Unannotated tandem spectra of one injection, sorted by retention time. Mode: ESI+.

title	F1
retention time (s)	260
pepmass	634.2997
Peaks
180.1002; 24
343.1311; 130
344.1346; 35
465.2280; 25
508.2078; 39
509.2152; 37
510.2233; 999
511.2272; 265
512.2333; 51

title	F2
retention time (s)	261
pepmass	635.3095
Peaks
343.1282; 168
344.1337; 44
510.2243; 999
511.2268; 325
512.2288; 76
635.3075; 425

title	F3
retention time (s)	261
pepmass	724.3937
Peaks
180.1031; 67
346.1484; 30
474.2229; 60
584.9942; 28
599.3083; 398
600.3130; 202
601.3148; 41
624.4464; 26
722.3733; 57
724.3885; 999

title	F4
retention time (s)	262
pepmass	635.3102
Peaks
126.0884; 24
180.0980; 25
343.1296; 180
344.1378; 21
510.2222; 999
511.2290; 407
512.2335; 81
635.3063; 395

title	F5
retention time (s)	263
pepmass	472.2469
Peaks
86.0965; 71
124.0754; 70
151.0086; 39
180.1015; 999
181.1041; 138
198.9157; 41
271.1414; 50
271.7394; 36
303.1703; 125
304.1724; 77
332.1179; 55
345.1447; 73
347.1593; 184
425.1797; 34

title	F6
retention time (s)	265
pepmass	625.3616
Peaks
180.1022; 53
344.1736; 40
455.9854; 24
468.2492; 153
469.2542; 53
475.9937; 24
477.9925; 36
540.0068; 112
541.0054; 20
558.0169; 39
593.3332; 135
594.3369; 56
622.0285; 999
623.0315; 282

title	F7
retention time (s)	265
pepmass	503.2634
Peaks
120.0798; 15
126.0924; 37
142.0823; 15
180.1032; 74
181.1013; 14
192.1124; 42
194.0804; 18
210.1237; 77
325.1538; 13
343.1647; 15
371.1822; 24
430.0989; 14
485.2576; 18
503.2616; 999

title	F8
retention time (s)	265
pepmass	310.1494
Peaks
84.9592; 52
92.0509; 247
93.0547; 49
95.0833; 49
108.0454; 243
154.0570; 57
156.0118; 484
156.0767; 999
157.0460; 68
208.1013; 51
218.0226; 109
230.0800; 75
245.1045; 210
295.1124; 51

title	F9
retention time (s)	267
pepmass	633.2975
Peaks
383.1284; 221
384.1352; 56
401.1385; 471
402.1436; 98
470.2667; 159
506.2001; 122
508.2110; 999
509.2148; 319
526.2229; 158
527.2261; 52
595.3511; 308
596.3480; 98
631.2795; 59
633.2960; 843

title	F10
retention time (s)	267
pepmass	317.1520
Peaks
83.0864; 999
84.0875; 116
124.0751; 127
126.0908; 949
134.0980; 139
206.0482; 206
218.0524; 246
224.0603; 289
236.0571; 181
242.0696; 267
254.0687; 156
272.0782; 218
310.1534; 190
317.1550; 127

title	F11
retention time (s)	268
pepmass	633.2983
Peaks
180.0997; 118
383.1328; 190
401.1385; 541
402.1395; 137
416.1808; 67
470.2614; 60
506.2106; 70
508.2103; 999
509.2211; 220
526.2207; 224
595.3541; 121
596.3679; 55
622.0208; 59
633.2960; 433

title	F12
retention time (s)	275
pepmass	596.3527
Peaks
126.0912; 114
180.1034; 199
303.1754; 78
343.1724; 77
344.1729; 175
345.1792; 645
346.1810; 147
467.2368; 80
468.2528; 177
470.2641; 999
471.2682; 316
472.2644; 78
593.3315; 112
596.3536; 348

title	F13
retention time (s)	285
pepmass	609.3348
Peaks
166.0853; 29
180.1014; 999
181.1068; 93
182.0770; 41
301.1546; 33
303.1681; 256
304.1769; 50
315.1324; 42
319.1624; 44
358.1934; 33
359.1970; 91
482.2302; 34
484.2803; 136
485.2864; 40

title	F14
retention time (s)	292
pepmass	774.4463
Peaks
357.1361; 36
357.1843; 182
358.1857; 44
470.1642; 43
470.2682; 76
482.2689; 148
483.2639; 44
595.3584; 35
647.3309; 37
649.3611; 220
650.3665; 196
772.3475; 35
774.4438; 999

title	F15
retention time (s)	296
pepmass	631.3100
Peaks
110.0718; 55
148.0724; 187
180.1045; 125
202.0840; 231
204.0625; 146
205.0782; 51
327.1336; 767
327.1668; 390
328.1317; 260
329.1510; 82
330.1568; 53
331.1634; 999
332.1655; 107
631.3080; 50

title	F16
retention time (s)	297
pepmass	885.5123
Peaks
180.0998; 60
343.1605; 59
468.2516; 274
469.2484; 82
591.3213; 141
593.3243; 92
594.3280; 60
758.4094; 53
759.4247; 69
760.4302; 171
761.4265; 158
882.4845; 87
883.5001; 423
885.5120; 999

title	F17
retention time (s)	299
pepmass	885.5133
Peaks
343.1684; 60
468.2432; 68
581.3221; 23
591.3318; 31
593.3367; 130
594.3387; 55
595.3384; 38
759.4211; 42
760.4282; 76
761.4341; 80
778.6793; 23
882.4836; 40
883.4951; 186
885.5145; 999

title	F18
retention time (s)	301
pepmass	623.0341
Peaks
331.9551; 60
351.9601; 51
393.9701; 154
413.9783; 88
415.9734; 84
455.9875; 165
457.9859; 40
475.9916; 158
477.9896; 274
478.9882; 36
540.0055; 831
541.0084; 110
558.0168; 231
623.0325; 999

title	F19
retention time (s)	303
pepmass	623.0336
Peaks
331.9530; 72
351.9605; 55
393.9698; 125
395.9655; 42
413.9749; 103
415.9735; 96
455.9877; 149
457.9858; 42
475.9950; 188
477.9899; 289
540.0052; 817
541.0067; 104
558.0167; 298
623.0320; 999

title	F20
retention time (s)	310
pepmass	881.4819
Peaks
594.3392; 34
697.2905; 37
879.4582; 125
881.4786; 999

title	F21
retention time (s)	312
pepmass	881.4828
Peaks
464.2145; 33
595.3490; 29
631.8028; 27
756.4036; 35
862.1069; 30
878.4044; 33
879.4725; 165
881.4779; 999

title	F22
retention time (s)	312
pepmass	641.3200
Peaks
126.0933; 62
180.1014; 150
301.1543; 200
303.1320; 86
303.1685; 104
308.1098; 96
413.1721; 55
429.1663; 329
430.1676; 123
431.1833; 329
432.1814; 75
516.2316; 999
517.2375; 269
518.2372; 70

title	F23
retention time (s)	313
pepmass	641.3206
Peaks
223.1080; 200
301.1548; 252
302.1569; 78
303.1367; 100
329.1501; 83
413.1635; 62
429.1672; 502
430.1736; 107
431.1775; 215
432.1862; 83
498.2246; 58
500.2361; 53
516.2358; 999
517.2375; 259

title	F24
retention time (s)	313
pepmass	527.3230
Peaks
150.0931; 107
328.1970; 93
342.2179; 999
343.2193; 235
356.2278; 78
370.2145; 109
384.2291; 274
385.2274; 74
388.2229; 140
402.2360; 309
403.2442; 125
467.3000; 299
525.3085; 73
527.3188; 426

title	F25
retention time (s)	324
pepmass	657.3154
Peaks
288.1509; 60
301.1555; 999
302.1562; 249
303.1335; 58
327.1320; 53
328.1382; 204
329.1506; 92
414.1761; 50
429.1655; 100
430.1727; 263
431.1833; 100
532.2270; 511
533.2300; 155
655.2776; 82

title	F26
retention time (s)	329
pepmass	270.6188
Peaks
70.0672; 451
88.0773; 999
102.0927; 424
106.0871; 682
195.0123; 150
256.2657; 448

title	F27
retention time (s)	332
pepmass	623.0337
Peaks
331.9554; 77
351.9570; 42
393.9714; 118
413.9793; 80
415.9713; 49
455.9894; 104
457.9890; 37
475.9969; 120
477.9901; 293
540.0061; 766
541.0067; 90
558.0167; 259
623.0331; 999

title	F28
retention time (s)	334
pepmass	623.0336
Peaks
289.9424; 46
331.9544; 72
351.9604; 51
393.9729; 169
413.9781; 83
415.9724; 91
455.9885; 135
475.9942; 169
477.9875; 273
478.9900; 40
540.0062; 769
541.0106; 107
558.0148; 216
623.0317; 999

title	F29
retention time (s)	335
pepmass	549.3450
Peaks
134.0966; 173
168.1022; 35
180.1018; 999
181.1063; 101
256.1565; 36
257.1660; 333
258.1638; 54
352.2484; 36

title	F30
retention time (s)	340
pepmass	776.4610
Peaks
140.0733; 38
157.0832; 34
180.1028; 692
181.1040; 44
305.1852; 172
306.1819; 31
359.1996; 161
484.1852; 42
484.2791; 999
485.2826; 416
486.2832; 51
526.5339; 34
542.2928; 32

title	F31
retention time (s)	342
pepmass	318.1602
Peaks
126.0894; 38
136.1139; 21
138.0915; 49
180.1017; 999
181.1085; 95
188.0373; 24
189.1663; 26
204.0357; 35
206.0490; 356
222.0403; 29
224.0596; 265
242.0700; 151
295.1382; 20

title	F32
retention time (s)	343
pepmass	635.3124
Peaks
180.1000; 79
331.1322; 512
349.1426; 678
350.1424; 171
367.1532; 999
368.1614; 119
385.1446; 244
456.2165; 488
457.2285; 112
474.2281; 79
508.2106; 81
510.2291; 573
511.2323; 178
635.3112; 489

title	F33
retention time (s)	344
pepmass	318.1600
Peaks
120.0864; 48
138.0927; 195
162.0914; 81
168.1013; 74
180.0697; 38
180.1021; 999
181.1071; 158
188.9210; 35
206.0485; 450
207.0518; 36
224.0582; 383
225.0615; 65
240.0527; 36
242.0724; 279

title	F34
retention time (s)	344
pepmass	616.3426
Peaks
142.9366; 22
148.0741; 25
180.1040; 110
202.0839; 188
305.1838; 38
313.1561; 64
315.1674; 999
316.1711; 95
325.1519; 39
327.1683; 602
328.1761; 64
488.7245; 24
512.9352; 28
613.2835; 32

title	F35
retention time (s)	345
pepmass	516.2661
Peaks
180.1019; 113
331.1352; 37
349.1428; 52
429.2299; 306
430.2384; 98
431.2422; 67
447.2426; 521
448.2453; 137
449.2794; 26
465.2523; 999
466.2563; 300
467.2633; 80
475.2436; 33
493.2471; 42

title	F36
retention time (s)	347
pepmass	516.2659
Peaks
180.1007; 42
429.2322; 330
430.2350; 85
432.2540; 26
447.2439; 190
448.2473; 108
449.2523; 50
465.2519; 999
466.2532; 280
467.2556; 37
469.2465; 52
483.2553; 23
493.2427; 45
494.2504; 37

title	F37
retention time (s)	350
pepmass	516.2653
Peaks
414.2467; 55
427.2209; 63
429.2373; 300
431.2328; 67
447.2409; 412
448.2457; 124
449.2513; 62
465.2520; 999
466.2559; 123
467.2691; 60
475.2304; 100
493.2494; 50

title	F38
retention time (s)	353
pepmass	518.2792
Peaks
395.2211; 176
396.2319; 64
413.2344; 640
414.2349; 137
429.2409; 52
431.2469; 999
432.2508; 308
447.2388; 111
449.2570; 552
450.2607; 177
465.2474; 76
466.2649; 95
467.2654; 167
473.2978; 62

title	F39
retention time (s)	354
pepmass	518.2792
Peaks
395.2261; 188
413.2350; 849
414.2379; 174
415.2485; 35
431.2458; 999
432.2498; 287
447.2413; 40
449.2569; 906
450.2612; 175
467.2683; 408
468.2721; 177
477.2566; 48
495.2654; 125
496.2735; 77

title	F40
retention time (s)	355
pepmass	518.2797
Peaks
395.2292; 226
396.2302; 80
413.2349; 547
414.2378; 164
431.2468; 999
432.2475; 223
449.2577; 716
450.2606; 231
451.2665; 54
465.2536; 47
467.2670; 352
468.2681; 88
477.2523; 46
495.2622; 66

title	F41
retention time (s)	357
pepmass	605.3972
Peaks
309.2587; 156
337.2556; 69
355.2634; 174
373.2730; 343
374.2744; 94
391.2842; 88
392.2443; 111
401.2521; 440
401.7545; 259
402.2534; 92
410.2571; 999
410.7594; 582
411.2587; 160
605.3961; 627

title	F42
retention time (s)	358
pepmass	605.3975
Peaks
309.2513; 72
337.2510; 89
355.2646; 142
373.2731; 308
391.2849; 86
392.2480; 90
401.2535; 360
401.7531; 147
402.2587; 136
410.2559; 999
410.7586; 507
411.2569; 182
413.2634; 66
605.3956; 754

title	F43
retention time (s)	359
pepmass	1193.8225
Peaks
413.2656; 999
414.2759; 116
415.2852; 50
416.2860; 49
802.4701; 46
803.3083; 47
803.5426; 662
804.5497; 566
805.5523; 130
820.5011; 50

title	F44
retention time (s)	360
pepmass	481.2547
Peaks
149.0958; 107
165.0873; 48
199.1499; 52
429.2226; 87
435.2494; 999
436.2528; 295
437.2612; 90
447.2396; 50
451.2321; 54
452.2480; 66

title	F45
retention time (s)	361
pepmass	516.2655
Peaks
383.1940; 52
411.2193; 114
429.2327; 751
430.2279; 175
431.2387; 105
447.2384; 725
448.2514; 198
449.2636; 90
459.3078; 49
465.2539; 999
466.2585; 282
467.2697; 162
496.2205; 69

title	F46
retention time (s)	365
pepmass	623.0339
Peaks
331.9524; 50
351.9630; 61
393.9729; 144
413.9794; 89
415.9741; 80
455.9860; 139
457.9838; 61
475.9929; 167
477.9904; 263
478.9875; 45
540.0063; 814
541.0122; 93
558.0182; 250
623.0320; 999

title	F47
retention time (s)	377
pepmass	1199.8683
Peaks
415.2815; 915
416.2864; 242
417.2910; 42
433.2922; 108
434.2940; 33
807.5757; 999
808.5787; 530
809.5825; 156
810.5889; 42

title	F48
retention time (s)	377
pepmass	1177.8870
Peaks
339.2697; 22
357.2787; 999
358.2828; 278
359.2878; 29
375.2901; 491
376.2932; 113
377.2951; 23
393.2990; 89
767.5816; 121
768.5889; 50
785.5920; 997
786.5957; 513
787.6019; 153
788.5978; 22

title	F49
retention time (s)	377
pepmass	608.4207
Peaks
339.2659; 43
357.2797; 999
358.2816; 305
359.2843; 51
403.2701; 49
403.7723; 30
412.2733; 104
412.7741; 31
421.2820; 46
431.2450; 44
449.2552; 119
467.2640; 37
599.4118; 51
608.4215; 136

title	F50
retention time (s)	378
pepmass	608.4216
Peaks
175.1548; 34
221.1545; 44
357.2796; 999
358.2835; 245
403.2685; 120
403.7713; 55
412.7825; 47
421.2760; 48
421.7772; 48
431.2455; 63
449.2527; 102
467.2560; 50
591.4180; 50
608.4235; 136

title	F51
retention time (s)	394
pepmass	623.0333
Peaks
331.9550; 54
351.9601; 76
353.9540; 46
393.9707; 139
413.9775; 99
415.9726; 108
455.9869; 147
475.9941; 137
477.9893; 268
478.9818; 48
540.0053; 725
541.0098; 102
558.0158; 181
623.0327; 999

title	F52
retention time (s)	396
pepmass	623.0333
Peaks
289.9412; 43
331.9532; 78
393.9701; 140
395.9654; 39
413.9796; 74
415.9714; 110
455.9887; 173
457.9836; 52
475.9917; 153
477.9887; 264
540.0071; 778
541.0090; 89
558.0153; 247
623.0309; 999

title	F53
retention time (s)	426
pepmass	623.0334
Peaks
125.9915; 49
331.9531; 69
393.9705; 164
395.9683; 46
413.9778; 99
415.9699; 87
455.9863; 132
457.9825; 57
475.9934; 183
477.9884; 309
540.0059; 793
541.0095; 112
558.0171; 296
623.0308; 999

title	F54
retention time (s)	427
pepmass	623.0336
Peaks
331.9539; 106
353.9550; 55
393.9710; 150
413.9792; 133
415.9731; 160
455.9875; 174
457.9842; 85
475.9957; 167
477.9893; 424
478.9926; 60
540.0063; 856
541.0077; 117
558.0170; 345
623.0322; 999

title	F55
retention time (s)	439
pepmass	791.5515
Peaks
359.2939; 100
397.2455; 33
415.2534; 358
416.2572; 68
433.2620; 533
434.2677; 177
435.2734; 25
451.2733; 999
452.2769; 285
453.2820; 52
621.9160; 28
755.5269; 31
773.5454; 27
791.5508; 946

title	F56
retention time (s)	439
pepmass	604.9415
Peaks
109.1029; 74
163.1514; 72
249.1860; 115
341.2840; 122
357.2796; 186
358.2807; 65
359.2936; 999
360.2983; 294
397.2447; 113
415.2547; 178
433.2626; 230
434.2652; 52
451.2757; 63
557.4069; 86

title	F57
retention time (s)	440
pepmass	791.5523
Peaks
177.1620; 24
359.2956; 73
397.2444; 31
415.2502; 307
416.2531; 63
433.2623; 617
434.2630; 152
435.2710; 42
451.2730; 999
452.2770; 267
453.2769; 59
469.2881; 22
773.5431; 25
791.5509; 775

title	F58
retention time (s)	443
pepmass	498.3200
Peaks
124.0386; 185
397.2434; 179
415.2518; 513
416.2552; 89
433.2617; 999
434.2774; 140
451.1519; 48
451.2754; 998
452.2729; 143
458.8610; 49
469.2870; 59
485.0511; 53

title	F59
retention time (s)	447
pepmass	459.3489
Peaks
133.1038; 63
149.0952; 86
165.0911; 999
397.2389; 71
398.2486; 90
413.2325; 142
414.2379; 91
415.2493; 129
431.2524; 208
432.2492; 105
433.2628; 181
449.2539; 377
450.2582; 94
451.2732; 136

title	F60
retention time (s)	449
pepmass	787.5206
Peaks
357.2846; 14
397.2790; 18
398.2726; 23
413.2372; 102
414.2395; 25
420.2571; 15
431.2435; 178
432.2569; 34
449.2564; 275
450.2633; 133
451.2589; 13
600.3905; 26
600.8810; 26
787.5162; 999

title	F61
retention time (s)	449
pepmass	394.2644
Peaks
161.1292; 195
187.1505; 204
243.1681; 192
321.2533; 176
339.2780; 192
357.2822; 999

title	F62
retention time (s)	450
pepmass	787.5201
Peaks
158.9586; 43
357.2724; 43
413.2384; 152
431.2502; 235
432.2531; 46
449.2558; 320
450.2608; 178
787.5160; 999

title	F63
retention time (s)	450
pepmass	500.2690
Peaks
177.1358; 57
413.2348; 693
414.2318; 55
415.2618; 51
431.2490; 598
432.2534; 175
433.2496; 64
449.2567; 999
450.2571; 298
451.2779; 77
459.1395; 51

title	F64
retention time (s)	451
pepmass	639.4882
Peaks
321.2125; 61
339.2188; 689
340.2274; 128
357.2297; 999
358.2322; 228
375.2416; 389
376.2448; 156
457.0190; 35
597.0717; 35
639.4878; 303

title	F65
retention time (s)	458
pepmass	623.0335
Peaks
289.9406; 52
331.9538; 64
351.9613; 45
393.9710; 154
413.9769; 118
415.9708; 105
455.9868; 128
457.9823; 57
475.9902; 179
477.9882; 360
540.0059; 917
541.0095; 109
558.0176; 276
623.0316; 999

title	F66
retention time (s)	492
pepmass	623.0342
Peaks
289.9418; 82
331.9520; 100
351.9601; 58
353.9583; 50
393.9742; 122
413.9758; 107
415.9749; 101
455.9883; 174
475.9930; 160
477.9887; 421
540.0074; 891
541.0125; 130
558.0164; 272
623.0326; 999

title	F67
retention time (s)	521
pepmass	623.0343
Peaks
331.9544; 80
351.9595; 59
393.9721; 157
395.9709; 50
413.9780; 136
415.9761; 97
455.9864; 150
457.9823; 73
475.9930; 189
477.9898; 289
540.0070; 845
541.0078; 134
558.0176; 276
623.0317; 999

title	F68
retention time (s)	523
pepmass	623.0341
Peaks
125.9939; 56
331.9536; 69
393.9688; 114
413.9767; 90
415.9717; 107
455.9869; 134
457.9812; 51
475.9938; 136
477.9890; 237
540.0057; 809
541.0062; 120
558.0172; 247
559.0278; 44
623.0314; 999

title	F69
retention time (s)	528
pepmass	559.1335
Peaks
80.9497; 49
184.8880; 46
255.1256; 49
284.8167; 55
345.2741; 45
559.1312; 999

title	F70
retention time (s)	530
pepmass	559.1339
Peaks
184.8883; 34
226.0443; 42
344.8285; 45
371.2629; 31
559.1310; 999

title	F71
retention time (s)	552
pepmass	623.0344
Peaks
289.9455; 36
331.9510; 81
351.9591; 74
353.9563; 42
393.9707; 106
413.9779; 112
415.9699; 52
455.9898; 162
475.9939; 153
477.9884; 333
540.0052; 833
541.0084; 79
558.0164; 290
623.0317; 999

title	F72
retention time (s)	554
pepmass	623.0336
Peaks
331.9538; 71
351.9586; 57
353.9571; 43
393.9684; 163
413.9766; 107
415.9708; 116
455.9904; 130
457.9851; 56
475.9927; 193
477.9910; 295
540.0064; 850
541.0078; 120
558.0162; 258
623.0311; 999

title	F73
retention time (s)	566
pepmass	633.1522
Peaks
184.8885; 79
195.0970; 48
295.7668; 96
355.0641; 73
447.0787; 50
633.1486; 999

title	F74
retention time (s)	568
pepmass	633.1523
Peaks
80.9490; 19
184.8870; 30
223.0620; 28
225.0588; 15
284.8109; 14
285.0085; 16
299.0632; 16
300.0559; 15
301.0622; 18
355.0685; 12
356.0795; 17
357.0689; 33
373.1006; 13
633.1490; 999

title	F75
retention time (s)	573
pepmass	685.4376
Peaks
123.0445; 43
128.9549; 42
242.8447; 76
249.1046; 51
284.8175; 44
685.4360; 999

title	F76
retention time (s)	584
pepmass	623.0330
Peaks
331.9553; 74
351.9597; 50
393.9705; 155
413.9789; 93
415.9737; 88
455.9879; 117
457.9843; 41
475.9940; 139
477.9891; 240
478.9904; 37
540.0076; 794
541.0095; 100
558.0158; 253
623.0319; 999

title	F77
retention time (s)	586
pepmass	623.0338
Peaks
331.9495; 70
351.9591; 61
393.9705; 94
395.9665; 35
413.9769; 100
415.9739; 80
455.9906; 101
475.9927; 120
477.9895; 282
478.9939; 36
540.0060; 753
541.0099; 83
558.0164; 237
623.0311; 999

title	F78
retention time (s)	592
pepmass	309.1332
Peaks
80.9463; 360
88.0776; 999
95.0861; 407
97.0638; 453
100.0773; 662
114.0923; 604
125.0946; 453
165.0931; 366
184.8899; 656
251.0888; 511
268.3033; 813
307.1520; 743
307.1896; 459
309.1310; 935

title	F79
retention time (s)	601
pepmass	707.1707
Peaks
123.0414; 31
190.9028; 22
221.1183; 28
225.0585; 23
274.8981; 23
284.8156; 28
299.0653; 33
301.0620; 24
703.5281; 24
704.5389; 25
707.1688; 999

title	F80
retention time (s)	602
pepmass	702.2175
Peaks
223.0643; 999
281.0538; 181
285.0075; 161
297.0804; 251
299.0621; 592
300.0616; 210
341.0198; 261
355.0675; 830
356.0692; 660
357.0656; 265
359.0310; 383
360.0327; 176
371.0989; 450
429.0850; 434

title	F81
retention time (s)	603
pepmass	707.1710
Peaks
107.9664; 10
149.0471; 11
223.0640; 31
281.0516; 13
285.0097; 18
299.0604; 18
355.0696; 38
356.0700; 41
357.0697; 51
359.0311; 13
360.0253; 14
374.0986; 10
382.2000; 11
707.1680; 999

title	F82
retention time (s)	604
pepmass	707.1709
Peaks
73.0477; 21
183.0619; 20
223.0672; 34
224.0691; 23
301.0607; 13
355.0711; 36
356.0699; 21
357.0717; 57
360.0194; 18
367.1694; 20
371.0985; 16
431.0865; 19
707.1682; 999

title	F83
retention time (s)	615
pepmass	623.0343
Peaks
289.9396; 47
331.9555; 66
351.9597; 83
393.9683; 159
413.9760; 119
415.9710; 107
455.9908; 132
457.9861; 70
475.9951; 114
477.9891; 305
540.0058; 935
541.0070; 75
558.0185; 265
623.0326; 999

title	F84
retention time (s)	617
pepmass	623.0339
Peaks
331.9526; 52
351.9630; 47
353.9581; 38
393.9709; 117
413.9779; 95
415.9733; 77
455.9874; 108
475.9926; 161
477.9888; 253
540.0062; 682
541.0112; 90
558.0143; 241
559.0232; 40
623.0309; 999

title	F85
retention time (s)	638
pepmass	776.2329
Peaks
223.0659; 234
299.0634; 500
301.0644; 151
341.0214; 166
355.0698; 999
356.0689; 407
357.0644; 210
359.0280; 344
371.0980; 621
372.0997; 194
373.1014; 161
429.0853; 339
430.0864; 141
445.1188; 243

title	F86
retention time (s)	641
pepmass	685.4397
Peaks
181.0877; 76
190.9039; 71
295.1549; 66
323.1495; 52
685.4350; 999

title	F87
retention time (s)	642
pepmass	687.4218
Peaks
341.1590; 73
395.1359; 60
511.3382; 60
685.4380; 999

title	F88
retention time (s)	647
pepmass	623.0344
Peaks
289.9438; 48
331.9549; 56
333.9495; 43
393.9696; 108
413.9763; 57
415.9732; 49
455.9881; 124
475.9910; 170
477.9886; 225
540.0070; 770
541.0121; 79
558.0172; 281
623.0308; 999

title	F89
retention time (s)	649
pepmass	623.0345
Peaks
289.9459; 62
331.9533; 79
351.9625; 43
373.9663; 42
393.9664; 82
413.9766; 96
415.9717; 108
455.9888; 128
475.9937; 190
477.9914; 249
540.0057; 843
541.0075; 83
558.0171; 239
623.0312; 999

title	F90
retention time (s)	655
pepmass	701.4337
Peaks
115.9652; 68
129.0546; 54
321.2050; 70
409.7750; 64
699.6111; 57
701.4330; 999

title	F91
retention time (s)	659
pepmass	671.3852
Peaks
107.9674; 105
148.0042; 45
179.0983; 45
190.9009; 50
216.9202; 59
219.0947; 52
267.1180; 104
319.1876; 58
671.3818; 999

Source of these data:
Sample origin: Homo sapiens
Mass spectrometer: maXis
Study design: Stool and serum metabolomes of patients with inflammatory bowel disease (Crohn's disease, ulcerative colitis) and healthy controls were profiled by untargeted LC-MS/MS. The design compares disease groups and sample types to find molecular signatures of Crohn's disease location and severity.
Run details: clinical group: Crohn's disease; material: feces
Study: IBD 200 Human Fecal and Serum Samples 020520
